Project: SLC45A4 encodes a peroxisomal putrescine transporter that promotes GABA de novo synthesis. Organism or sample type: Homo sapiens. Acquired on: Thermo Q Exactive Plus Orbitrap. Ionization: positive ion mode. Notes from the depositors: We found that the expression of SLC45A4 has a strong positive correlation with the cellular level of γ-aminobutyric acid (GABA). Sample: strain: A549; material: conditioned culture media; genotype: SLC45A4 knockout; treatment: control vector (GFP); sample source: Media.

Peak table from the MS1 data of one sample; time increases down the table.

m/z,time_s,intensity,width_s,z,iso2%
264.144,1152,4.1e4,156,-,-
256.264,1153,1.1e5,110,-,-
210.041,1153,9.7e4,162,-,-
247.154,1155,3.8e4,194,-,-
284.295,1156,6.3e4,120,-,-
308.185,1156,3.9e4,47,-,-
253.191,1156,3.9e4,126,-,-
386.074,1157,4.9e4,149,-,-
396.128,1157,5.3e4,142,-,-
386.094,1157,5.2e4,148,-,-
266.079,1157,3.7e4,92,-,-
214.253,1158,3.8e4,84,-,-
200.057,1160,5.3e4,155,-,-
289.293,1161,4.3e4,139,-,-
158.056,1166,6.3e4,109,-,-
252.181,1167,4.2e4,156,-,-
199.073,1167,9.7e4,172,-,-
160.062,1168,1.4e5,151,-,-
226.144,1169,4.6e4,164,-,-
402.117,1171,1.5e5,167,-,-
344.207,1171,4.6e4,147,-,-
504.338,1172,4.3e4,81,-,-
244.264,1174,5.4e4,102,-,-
216.099,1174,4.2e4,190,-,-
198.062,1174,5.3e4,95,-,-
230.248,1175,3.7e4,93,-,-
186.185,1177,5.8e4,163,-,-
232.066,1177,5.0e4,130,-,-
138.030,1180,1.2e5,149,-,-
550.629,1186,9.2e4,52,1,-
113.035,1186,4.4e4,150,-,-
250.058,1190,6.2e4,141,-,-
178.134,1199,2.0e5,37,-,-
149.084,1203,4.6e4,69,-,-
129.077,1206,1.3e5,79,-,-
113.054,1212,4.1e4,102,-,-
309.217,1212,4.0e4,113,-,-
183.161,1223,3.9e4,64,-,-
143.118,1224,9.0e4,127,-,-
89.116,1230,1.3e5,49,-,-
